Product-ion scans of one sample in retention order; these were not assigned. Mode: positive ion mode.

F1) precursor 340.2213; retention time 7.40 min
{105.035, 101}
{161.067, 76}
{163.031, 78}
{163.077, 210}
{207.057, 163}
{233.071, 154}
{251.084, 264}
{277.100, 179}
{318.206, 117}
{340.223, 999}

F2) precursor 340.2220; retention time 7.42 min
{105.035, 168}
{163.077, 153}
{183.080, 121}
{207.056, 252}
{233.071, 182}
{251.083, 333}
{277.099, 197}
{298.276, 150}
{318.209, 205}
{340.222, 999}

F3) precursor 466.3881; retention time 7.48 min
{71.089, 129}
{85.103, 180}
{89.062, 999}
{133.088, 958}
{161.068, 139}
{177.114, 251}
{180.992, 577}
{199.001, 129}
{252.169, 243}
{283.177, 142}

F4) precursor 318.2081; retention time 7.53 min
{149.061, 234}
{150.064, 205}
{183.080, 176}
{205.093, 186}
{207.055, 393}
{227.108, 176}
{233.071, 205}
{251.084, 512}
{277.098, 227}
{318.209, 999}

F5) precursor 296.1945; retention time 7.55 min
{161.067, 259}
{163.029, 237}
{181.040, 214}
{183.081, 279}
{205.093, 206}
{207.057, 322}
{233.071, 445}
{251.083, 733}
{277.097, 371}
{296.195, 999}

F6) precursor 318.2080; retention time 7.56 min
{149.061, 332}
{150.062, 258}
{161.068, 219}
{163.028, 182}
{183.079, 189}
{207.056, 273}
{233.071, 267}
{251.084, 355}
{277.096, 222}
{318.209, 999}

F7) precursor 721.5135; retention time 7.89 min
{144.069, 19}
{184.076, 18}
{337.105, 22}
{718.454, 26}
{719.435, 26}
{721.512, 999}

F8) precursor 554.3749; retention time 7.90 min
{551.371, 26}
{551.650, 29}
{551.859, 21}
{552.366, 23}
{554.375, 999}

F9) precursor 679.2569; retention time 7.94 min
{336.998, 11}
{337.106, 516}
{338.111, 95}
{365.138, 999}
{366.141, 225}
{367.141, 30}
{647.410, 11}
{677.253, 12}
{677.486, 568}

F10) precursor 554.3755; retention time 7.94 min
{133.086, 61}
{149.061, 32}
{551.343, 35}
{551.389, 101}
{551.642, 35}
{551.871, 47}
{552.379, 30}
{554.375, 999}

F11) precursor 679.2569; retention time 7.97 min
{243.096, 14}
{337.108, 452}
{338.111, 68}
{339.109, 14}
{365.138, 890}
{366.142, 225}
{367.144, 27}
{677.228, 11}
{677.486, 999}
{677.689, 12}

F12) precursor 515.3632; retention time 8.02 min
{397.278, 68}
{513.300, 51}
{513.371, 158}
{515.361, 999}

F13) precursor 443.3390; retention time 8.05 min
{105.034, 45}
{109.103, 50}
{215.025, 50}
{441.325, 75}
{443.335, 999}

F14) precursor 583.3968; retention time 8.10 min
{89.061, 25}
{117.093, 21}
{133.085, 22}
{267.149, 15}
{580.359, 25}
{580.395, 37}
{580.887, 24}
{581.302, 31}
{581.377, 19}
{583.396, 999}

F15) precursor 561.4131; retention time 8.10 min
{115.074, 55}
{117.093, 101}
{157.124, 51}
{175.133, 66}
{233.180, 68}
{261.112, 55}
{337.111, 85}
{559.385, 999}

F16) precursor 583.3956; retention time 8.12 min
{233.077, 11}
{389.249, 15}
{505.341, 15}
{580.365, 25}
{580.899, 12}
{581.408, 26}
{583.396, 999}

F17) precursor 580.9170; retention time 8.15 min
{180.994, 491}
{235.002, 383}
{262.997, 999}
{337.099, 411}
{577.375, 360}
{577.875, 343}
{578.376, 431}
{578.424, 309}
{579.278, 272}
{579.352, 809}

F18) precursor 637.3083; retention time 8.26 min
{147.118, 69}
{337.026, 242}
{393.088, 382}
{469.120, 60}
{525.184, 304}
{526.185, 87}
{581.246, 999}
{582.249, 300}
{583.252, 60}
{637.309, 373}

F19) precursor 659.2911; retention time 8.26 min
{136.064, 15}
{391.166, 12}
{393.087, 16}
{503.310, 12}
{581.250, 14}
{583.251, 19}
{656.453, 20}
{657.460, 147}
{659.291, 999}

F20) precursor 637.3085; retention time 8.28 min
{147.118, 66}
{337.024, 302}
{393.088, 364}
{394.090, 55}
{525.182, 311}
{526.186, 84}
{581.245, 999}
{582.250, 296}
{583.250, 68}
{637.309, 375}

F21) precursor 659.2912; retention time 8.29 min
{133.089, 28}
{601.320, 42}
{656.436, 24}
{657.456, 231}
{659.289, 999}

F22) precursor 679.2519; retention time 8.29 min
{337.106, 508}
{338.109, 106}
{365.137, 999}
{366.142, 250}
{525.182, 106}
{581.245, 289}
{582.250, 93}
{637.308, 210}
{638.317, 64}
{676.474, 61}

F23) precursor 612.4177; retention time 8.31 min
{175.132, 16}
{283.266, 26}
{331.091, 16}
{337.109, 18}
{389.261, 18}
{608.871, 27}
{609.373, 74}
{609.876, 18}
{610.414, 36}
{612.415, 999}

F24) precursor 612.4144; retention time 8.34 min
{117.092, 13}
{209.067, 19}
{283.266, 18}
{315.098, 12}
{608.872, 35}
{609.327, 34}
{609.378, 46}
{609.907, 20}
{610.346, 13}
{612.416, 999}

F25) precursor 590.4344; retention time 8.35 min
{59.054, 77}
{87.048, 53}
{99.084, 70}
{117.089, 100}
{157.127, 62}
{175.134, 115}
{586.873, 67}
{587.413, 999}
{588.342, 98}
{588.425, 449}

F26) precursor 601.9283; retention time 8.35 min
{179.068, 277}
{259.034, 362}
{315.099, 999}
{365.137, 267}
{389.259, 253}
{447.295, 202}
{499.246, 276}
{527.237, 355}
{545.253, 474}
{599.369, 168}

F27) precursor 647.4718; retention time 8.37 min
{337.106, 999}
{338.109, 89}
{644.398, 31}
{645.356, 13}
{645.403, 30}
{647.474, 422}

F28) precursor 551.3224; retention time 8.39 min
{337.108, 23}
{393.189, 19}
{449.253, 93}
{450.260, 23}
{451.269, 39}
{477.249, 92}
{478.251, 42}
{495.260, 72}
{549.308, 51}
{551.321, 999}

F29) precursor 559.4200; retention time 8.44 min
{87.045, 26}
{357.269, 24}
{557.401, 36}
{559.422, 999}

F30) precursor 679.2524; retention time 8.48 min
{243.100, 14}
{309.279, 27}
{337.105, 486}
{338.109, 133}
{365.138, 999}
{366.140, 232}
{367.144, 30}
{676.507, 22}
{677.446, 20}
{677.495, 15}

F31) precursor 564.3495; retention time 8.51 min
{165.092, 88}
{207.100, 125}
{207.137, 311}
{251.129, 160}
{267.157, 98}
{309.277, 240}
{368.351, 118}
{561.381, 173}
{562.391, 88}
{564.346, 999}

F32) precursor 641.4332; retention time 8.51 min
{133.086, 19}
{325.200, 129}
{326.204, 32}
{337.107, 146}
{338.109, 20}
{638.364, 29}
{639.378, 40}
{639.422, 35}
{639.906, 26}
{641.435, 999}

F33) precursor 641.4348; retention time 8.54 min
{117.093, 16}
{175.135, 14}
{325.200, 85}
{337.106, 49}
{371.239, 10}
{389.244, 11}
{638.406, 12}
{638.886, 11}
{639.395, 25}
{641.437, 999}

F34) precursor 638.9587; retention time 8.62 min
{117.089, 174}
{233.174, 172}
{325.202, 999}
{326.202, 187}
{337.107, 952}
{415.307, 206}
{447.303, 191}
{581.240, 178}
{635.411, 232}
{637.396, 569}

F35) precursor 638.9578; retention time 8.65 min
{115.079, 187}
{325.198, 999}
{337.103, 859}
{353.194, 185}
{581.257, 218}
{635.427, 384}
{637.384, 543}

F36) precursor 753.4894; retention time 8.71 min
{323.087, 77}
{337.108, 51}
{367.114, 35}
{383.275, 26}
{401.288, 103}
{445.320, 77}
{481.253, 29}
{507.264, 27}
{751.523, 98}
{753.491, 999}

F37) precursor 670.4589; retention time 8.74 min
{117.089, 11}
{325.203, 16}
{326.212, 11}
{365.134, 28}
{667.399, 38}
{667.521, 35}
{668.398, 18}
{670.458, 999}

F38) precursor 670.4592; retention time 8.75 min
{117.092, 12}
{325.201, 13}
{365.135, 15}
{667.411, 26}
{667.439, 29}
{667.517, 48}
{668.414, 10}
{668.454, 17}
{668.520, 11}
{670.458, 999}

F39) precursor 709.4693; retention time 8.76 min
{323.087, 85}
{357.262, 59}
{365.138, 700}
{366.138, 156}
{401.289, 88}
{705.921, 58}
{706.481, 54}
{707.401, 57}
{707.486, 164}
{709.465, 999}

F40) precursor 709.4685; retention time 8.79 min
{108.088, 56}
{323.088, 84}
{337.110, 68}
{365.138, 796}
{366.142, 200}
{367.122, 56}
{401.285, 121}
{706.460, 75}
{707.497, 156}
{709.468, 999}

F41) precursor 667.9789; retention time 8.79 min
{117.092, 52}
{279.061, 72}
{323.086, 63}
{357.263, 86}
{365.137, 85}
{389.252, 78}
{401.280, 71}
{505.342, 51}
{665.440, 999}
{666.444, 398}

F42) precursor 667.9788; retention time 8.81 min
{117.092, 58}
{175.134, 84}
{323.083, 77}
{325.199, 90}
{357.262, 207}
{389.258, 54}
{401.292, 83}
{447.299, 76}
{665.438, 999}
{666.443, 397}

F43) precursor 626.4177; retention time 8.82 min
{477.992, 27}
{478.989, 28}
{540.009, 25}
{541.015, 108}
{559.023, 50}
{622.037, 40}
{623.034, 999}
{623.383, 43}
{624.037, 253}
{626.411, 171}

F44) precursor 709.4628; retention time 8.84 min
{323.087, 70}
{337.106, 65}
{357.262, 88}
{365.138, 638}
{366.141, 123}
{401.288, 117}
{706.435, 60}
{706.971, 67}
{707.491, 171}
{709.466, 999}

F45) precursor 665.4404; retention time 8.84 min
{136.063, 50}
{313.237, 53}
{325.201, 64}
{357.263, 155}
{358.269, 45}
{365.136, 81}
{389.248, 78}
{401.290, 127}
{663.470, 350}
{665.439, 999}

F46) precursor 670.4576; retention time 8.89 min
{325.197, 19}
{337.108, 22}
{365.138, 51}
{407.208, 19}
{505.333, 20}
{619.404, 19}
{667.407, 52}
{668.411, 29}
{668.449, 29}
{670.457, 999}

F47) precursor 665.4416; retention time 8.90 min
{136.061, 50}
{323.088, 70}
{325.197, 97}
{357.264, 155}
{358.272, 83}
{365.138, 71}
{401.291, 98}
{662.426, 105}
{663.468, 364}
{665.439, 999}

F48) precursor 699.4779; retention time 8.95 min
{117.092, 11}
{157.126, 9}
{233.178, 9}
{313.198, 10}
{337.108, 14}
{447.284, 10}
{505.340, 11}
{697.482, 13}
{699.479, 999}

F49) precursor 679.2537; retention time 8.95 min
{108.086, 37}
{117.092, 50}
{137.109, 32}
{157.121, 35}
{175.135, 50}
{337.105, 435}
{338.106, 81}
{365.137, 999}
{366.141, 205}
{367.144, 39}

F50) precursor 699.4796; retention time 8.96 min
{99.081, 11}
{115.075, 7}
{117.091, 15}
{175.132, 11}
{186.127, 8}
{389.245, 14}
{447.290, 11}
{563.386, 8}
{621.425, 11}
{699.477, 999}

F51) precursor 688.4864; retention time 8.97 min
{117.093, 999}
{157.106, 467}
{175.133, 673}
{389.249, 610}
{447.296, 820}
{505.332, 533}
{506.339, 497}
{563.377, 722}
{621.417, 479}
{679.465, 671}

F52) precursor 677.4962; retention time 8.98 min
{108.086, 81}
{115.076, 33}
{117.093, 68}
{137.108, 45}
{157.122, 44}
{175.136, 69}
{337.105, 470}
{338.108, 92}
{365.137, 999}
{366.140, 188}

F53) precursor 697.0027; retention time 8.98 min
{117.090, 719}
{175.132, 771}
{337.111, 999}
{389.253, 688}
{447.295, 647}
{505.335, 626}
{563.386, 523}
{621.414, 476}
{679.470, 476}
{695.454, 559}

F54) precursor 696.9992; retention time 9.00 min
{117.091, 999}
{175.133, 710}
{186.123, 444}
{337.106, 413}
{389.253, 470}
{447.292, 659}
{505.340, 520}
{563.369, 482}
{621.432, 579}
{679.482, 513}

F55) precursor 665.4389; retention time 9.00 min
{136.064, 67}
{313.236, 58}
{323.085, 62}
{357.262, 126}
{365.138, 75}
{401.285, 86}
{662.443, 58}
{662.945, 75}
{663.463, 202}
{665.440, 999}

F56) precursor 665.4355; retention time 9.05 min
{279.060, 81}
{325.195, 73}
{337.106, 84}
{357.264, 219}
{358.270, 66}
{401.293, 87}
{662.441, 233}
{662.942, 160}
{663.453, 200}
{665.436, 999}

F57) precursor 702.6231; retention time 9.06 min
{365.137, 115}
{384.327, 512}
{385.330, 153}
{401.355, 263}
{665.600, 177}
{698.971, 151}
{699.478, 999}
{699.979, 721}
{700.482, 357}
{700.979, 94}

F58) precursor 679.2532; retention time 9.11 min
{337.106, 539}
{338.110, 88}
{364.361, 27}
{365.137, 999}
{366.140, 245}
{381.387, 213}
{382.388, 36}
{645.631, 186}
{646.630, 70}
{677.448, 41}

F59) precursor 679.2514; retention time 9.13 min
{115.076, 21}
{337.104, 403}
{338.109, 85}
{365.137, 999}
{366.140, 191}
{367.140, 35}
{381.384, 101}
{382.385, 20}
{645.629, 110}
{677.457, 36}

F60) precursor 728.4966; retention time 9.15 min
{175.134, 18}
{389.256, 17}
{447.297, 22}
{563.376, 17}
{725.494, 136}
{725.834, 174}
{726.168, 97}
{726.502, 68}
{726.832, 24}
{728.500, 999}

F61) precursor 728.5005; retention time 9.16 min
{117.091, 14}
{447.293, 15}
{505.328, 14}
{621.419, 14}
{725.497, 144}
{725.833, 125}
{726.165, 72}
{726.498, 42}
{726.833, 19}
{728.499, 999}

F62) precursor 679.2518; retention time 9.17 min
{337.105, 396}
{338.109, 80}
{364.352, 20}
{365.137, 999}
{366.140, 194}
{367.143, 32}
{381.386, 126}
{382.389, 29}
{645.635, 94}
{646.636, 32}

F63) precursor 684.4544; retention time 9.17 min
{337.107, 91}
{365.136, 107}
{366.140, 95}
{367.142, 78}
{381.388, 326}
{645.631, 272}
{646.632, 120}
{661.445, 77}
{681.452, 85}
{684.454, 999}

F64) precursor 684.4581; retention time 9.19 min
{337.107, 109}
{338.111, 89}
{364.351, 110}
{366.136, 121}
{381.386, 331}
{382.383, 167}
{645.636, 262}
{646.632, 181}
{681.448, 98}
{684.451, 999}

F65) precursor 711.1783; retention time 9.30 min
{108.088, 234}
{115.078, 185}
{117.090, 214}
{175.131, 224}
{337.106, 249}
{365.140, 413}
{366.141, 473}
{401.292, 205}
{707.489, 235}
{709.462, 999}

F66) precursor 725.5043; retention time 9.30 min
{175.138, 78}
{337.101, 195}
{389.256, 70}
{438.297, 88}
{447.298, 92}
{467.310, 57}
{505.347, 84}
{723.389, 97}
{723.483, 344}
{725.498, 999}

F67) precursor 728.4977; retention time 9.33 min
{186.120, 38}
{337.103, 57}
{725.497, 628}
{725.830, 727}
{726.167, 421}
{726.491, 231}
{726.833, 115}
{726.984, 80}
{728.497, 999}

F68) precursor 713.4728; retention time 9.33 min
{108.086, 81}
{115.075, 111}
{117.092, 63}
{175.133, 59}
{447.292, 70}
{505.335, 84}
{563.378, 107}
{679.463, 72}
{711.428, 102}
{713.474, 999}

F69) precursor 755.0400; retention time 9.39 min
{117.092, 438}
{175.134, 638}
{331.213, 422}
{389.249, 792}
{447.298, 726}
{505.335, 688}
{506.348, 503}
{563.382, 622}
{679.460, 349}
{753.489, 999}

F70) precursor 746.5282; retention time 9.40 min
{117.091, 839}
{157.103, 444}
{175.135, 562}
{389.253, 716}
{447.296, 999}
{505.336, 624}
{563.376, 591}
{621.418, 498}
{679.460, 407}
{737.503, 392}

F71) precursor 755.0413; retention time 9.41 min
{157.103, 684}
{186.124, 660}
{313.196, 650}
{389.254, 441}
{447.292, 647}
{448.300, 479}
{563.381, 917}
{621.428, 626}
{679.456, 695}
{753.489, 999}

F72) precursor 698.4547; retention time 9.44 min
{87.048, 44}
{157.124, 57}
{337.107, 79}
{384.329, 76}
{675.447, 78}
{698.451, 999}

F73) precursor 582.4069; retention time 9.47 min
{558.027, 55}
{579.354, 157}
{580.355, 80}
{582.401, 999}

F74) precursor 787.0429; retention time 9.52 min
{117.093, 36}
{175.133, 18}
{337.103, 30}
{389.249, 31}
{505.328, 18}
{506.337, 16}
{621.421, 29}
{679.457, 19}
{785.524, 47}
{787.043, 999}

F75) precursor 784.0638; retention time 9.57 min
{117.093, 609}
{186.124, 689}
{233.178, 662}
{389.254, 999}
{447.296, 880}
{505.332, 727}
{563.374, 995}
{621.413, 586}
{679.466, 838}
{725.826, 697}

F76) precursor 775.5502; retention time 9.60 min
{117.092, 763}
{175.133, 607}
{233.177, 410}
{313.200, 428}
{389.253, 779}
{447.293, 951}
{505.334, 972}
{563.380, 999}
{621.421, 754}
{679.463, 727}

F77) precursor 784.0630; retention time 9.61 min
{115.076, 715}
{117.089, 742}
{157.123, 562}
{175.132, 603}
{389.251, 642}
{447.294, 999}
{505.333, 607}
{621.427, 867}
{679.458, 749}
{725.827, 659}

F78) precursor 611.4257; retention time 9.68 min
{611.424, 999}

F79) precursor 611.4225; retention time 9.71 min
{423.366, 66}
{609.363, 62}
{611.427, 999}

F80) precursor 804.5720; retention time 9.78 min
{117.092, 999}
{157.104, 498}
{175.133, 741}
{186.125, 430}
{389.251, 920}
{447.294, 914}
{505.336, 943}
{563.377, 846}
{621.420, 674}
{679.460, 691}

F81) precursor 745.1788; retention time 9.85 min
{117.091, 37}
{175.129, 41}
{409.269, 37}
{447.291, 42}
{496.337, 60}
{679.463, 37}
{745.177, 999}

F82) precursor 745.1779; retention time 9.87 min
{117.094, 37}
{186.126, 32}
{322.205, 39}
{417.253, 39}
{438.289, 46}
{467.309, 43}
{505.332, 42}
{554.373, 33}
{583.392, 33}
{745.180, 999}

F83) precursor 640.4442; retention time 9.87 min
{325.200, 110}
{640.445, 999}

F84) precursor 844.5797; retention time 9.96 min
{99.083, 13}
{215.147, 16}
{233.178, 15}
{291.227, 17}
{337.104, 23}
{563.379, 22}
{621.423, 26}
{679.471, 20}
{737.499, 23}
{844.584, 999}

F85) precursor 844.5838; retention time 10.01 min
{117.090, 19}
{331.215, 17}
{337.099, 18}
{447.297, 29}
{505.342, 16}
{563.380, 17}
{621.417, 28}
{679.461, 22}
{737.508, 21}
{844.584, 999}

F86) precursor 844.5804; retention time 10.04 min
{157.101, 23}
{337.103, 20}
{389.233, 17}
{389.262, 21}
{447.295, 26}
{563.375, 17}
{621.431, 17}
{679.464, 18}
{737.516, 17}
{844.584, 999}

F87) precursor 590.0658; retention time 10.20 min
{155.083, 21}
{174.073, 28}
{175.073, 25}
{203.091, 20}
{232.115, 24}
{389.246, 18}
{409.266, 20}
{447.294, 19}
{496.833, 18}
{590.065, 999}

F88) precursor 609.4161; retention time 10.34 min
{117.093, 24}
{609.412, 999}

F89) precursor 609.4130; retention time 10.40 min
{155.080, 39}
{174.074, 28}
{203.091, 32}
{249.067, 16}
{438.284, 22}
{447.297, 22}
{467.310, 17}
{505.331, 16}
{563.369, 31}
{609.413, 999}

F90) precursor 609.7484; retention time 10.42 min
{203.094, 20}
{233.114, 15}
{249.057, 22}
{342.220, 18}
{380.243, 19}
{389.245, 15}
{438.284, 14}
{447.295, 25}
{563.376, 21}
{609.747, 999}

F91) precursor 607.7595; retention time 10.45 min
{117.091, 846}
{174.072, 803}
{203.093, 708}
{232.113, 999}
{261.131, 671}
{365.136, 629}
{380.240, 861}
{389.254, 851}
{496.335, 777}
{505.340, 830}

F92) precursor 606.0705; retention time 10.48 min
{174.069, 559}
{175.132, 597}
{203.096, 842}
{232.111, 643}
{331.208, 578}
{380.244, 680}
{389.252, 717}
{438.286, 615}
{447.289, 999}
{563.382, 620}

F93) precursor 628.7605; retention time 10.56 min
{203.096, 31}
{286.883, 29}
{389.251, 33}
{505.339, 28}
{625.380, 28}
{628.762, 999}

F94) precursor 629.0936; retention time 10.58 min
{117.089, 23}
{175.132, 21}
{203.095, 17}
{249.064, 21}
{286.886, 20}
{313.203, 17}
{409.267, 19}
{447.288, 28}
{621.417, 36}
{629.095, 999}

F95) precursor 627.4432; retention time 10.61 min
{174.070, 96}
{203.091, 111}
{232.113, 94}
{389.251, 95}
{505.334, 105}
{542.016, 109}
{621.422, 159}
{624.033, 999}
{624.381, 95}
{625.037, 129}

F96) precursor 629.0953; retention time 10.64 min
{117.092, 19}
{203.096, 22}
{232.115, 17}
{409.268, 38}
{447.288, 27}
{467.309, 20}
{505.336, 25}
{563.377, 24}
{621.412, 30}
{629.094, 999}

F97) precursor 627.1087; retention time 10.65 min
{174.071, 105}
{203.089, 90}
{389.253, 109}
{496.331, 90}
{505.337, 129}
{542.012, 87}
{621.417, 80}
{623.029, 98}
{624.036, 999}
{625.038, 140}

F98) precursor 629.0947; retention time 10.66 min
{232.116, 21}
{389.250, 26}
{409.270, 20}
{438.286, 26}
{447.297, 29}
{467.306, 34}
{505.338, 28}
{563.374, 22}
{621.421, 20}
{629.094, 999}

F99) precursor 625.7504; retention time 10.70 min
{393.972, 39}
{455.988, 28}
{475.994, 44}
{477.990, 79}
{540.007, 152}
{541.007, 96}
{558.017, 53}
{622.030, 878}
{623.032, 999}
{624.035, 186}

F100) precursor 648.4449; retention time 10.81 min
{337.105, 292}
{338.109, 28}
{389.254, 30}
{438.286, 40}
{447.296, 29}
{496.331, 34}
{505.333, 30}
{563.373, 31}
{621.417, 41}
{648.441, 999}

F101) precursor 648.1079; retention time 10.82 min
{337.105, 273}
{380.247, 28}
{389.251, 36}
{409.267, 49}
{447.289, 44}
{467.305, 30}
{525.346, 30}
{563.382, 31}
{621.418, 27}
{648.107, 999}

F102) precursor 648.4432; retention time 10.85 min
{337.104, 178}
{338.108, 22}
{380.247, 26}
{409.266, 29}
{447.292, 29}
{467.306, 32}
{505.334, 35}
{563.374, 32}
{621.416, 23}
{648.441, 999}

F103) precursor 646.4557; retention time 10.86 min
{337.105, 999}
{389.252, 614}
{409.264, 618}
{438.288, 471}
{447.291, 616}
{467.308, 514}
{496.329, 445}
{505.332, 511}
{563.375, 397}
{621.420, 567}

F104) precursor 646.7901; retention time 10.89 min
{174.071, 429}
{313.197, 374}
{337.103, 999}
{380.247, 393}
{389.252, 596}
{409.271, 415}
{438.294, 458}
{447.291, 588}
{467.309, 439}
{563.385, 435}

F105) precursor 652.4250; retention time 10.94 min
{174.070, 52}
{337.105, 614}
{338.108, 89}
{648.438, 121}
{648.776, 999}
{649.110, 853}
{649.390, 51}
{649.445, 435}
{649.779, 65}
{650.118, 71}

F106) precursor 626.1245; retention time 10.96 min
{117.092, 20}
{478.991, 37}
{540.006, 38}
{541.008, 98}
{542.006, 21}
{559.016, 31}
{622.029, 126}
{623.032, 999}
{623.372, 24}
{624.033, 220}

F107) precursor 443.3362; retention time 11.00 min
{389.174, 64}
{441.317, 103}
{443.335, 999}

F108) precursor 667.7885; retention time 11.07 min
{175.132, 35}
{409.272, 44}
{438.287, 49}
{447.293, 52}
{467.308, 69}
{496.832, 35}
{554.367, 33}
{563.374, 76}
{621.420, 59}
{667.792, 999}

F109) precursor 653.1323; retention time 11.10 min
{108.086, 98}
{117.093, 154}
{137.104, 96}
{175.132, 72}
{337.104, 999}
{338.108, 194}
{389.257, 86}
{447.297, 87}
{505.332, 58}
{563.379, 98}

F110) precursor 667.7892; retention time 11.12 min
{380.245, 30}
{389.251, 34}
{409.267, 39}
{438.289, 45}
{447.292, 41}
{467.310, 56}
{505.334, 29}
{563.378, 29}
{621.421, 47}
{667.788, 999}

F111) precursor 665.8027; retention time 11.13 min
{117.094, 625}
{389.250, 999}
{409.264, 910}
{438.287, 860}
{447.294, 968}
{467.310, 898}
{496.332, 585}
{505.336, 888}
{563.375, 834}
{621.419, 700}

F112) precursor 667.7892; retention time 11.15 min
{389.251, 57}
{409.263, 45}
{438.289, 54}
{447.290, 62}
{467.308, 47}
{496.332, 36}
{505.335, 35}
{525.347, 32}
{621.421, 36}
{667.789, 999}

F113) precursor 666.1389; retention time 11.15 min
{117.092, 546}
{380.245, 622}
{389.250, 603}
{409.267, 637}
{438.288, 546}
{447.292, 999}
{467.312, 754}
{505.336, 727}
{563.376, 749}
{621.419, 671}

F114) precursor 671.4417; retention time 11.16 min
{174.071, 23}
{286.887, 26}
{505.339, 24}
{667.453, 58}
{667.788, 882}
{668.124, 999}
{668.458, 648}
{668.797, 238}
{669.125, 68}
{669.445, 34}

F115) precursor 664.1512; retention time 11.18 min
{380.249, 613}
{389.249, 623}
{409.268, 715}
{438.286, 872}
{438.790, 628}
{447.293, 999}
{496.831, 533}
{505.337, 919}
{563.377, 673}
{621.419, 571}

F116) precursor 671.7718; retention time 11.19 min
{203.094, 65}
{249.066, 43}
{286.882, 62}
{667.786, 160}
{668.124, 999}
{668.458, 766}
{668.791, 436}
{669.127, 108}
{669.419, 49}
{669.461, 64}

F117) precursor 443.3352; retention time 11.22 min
{315.100, 48}
{352.680, 69}
{353.178, 55}
{389.165, 68}
{443.332, 999}

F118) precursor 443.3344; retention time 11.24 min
{248.073, 48}
{352.677, 299}
{353.177, 165}
{353.682, 200}
{354.186, 86}
{443.334, 999}

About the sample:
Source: Homo sapiens
Instrument: maXis
Study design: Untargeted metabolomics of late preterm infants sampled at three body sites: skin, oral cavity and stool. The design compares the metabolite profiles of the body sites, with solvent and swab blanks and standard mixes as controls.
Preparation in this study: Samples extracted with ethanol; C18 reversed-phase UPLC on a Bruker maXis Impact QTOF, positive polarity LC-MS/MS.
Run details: clinical group: healthy late preterm infant; material: skin swab; method: C18 RP-UPLC maXis Impact positive mode
Tags: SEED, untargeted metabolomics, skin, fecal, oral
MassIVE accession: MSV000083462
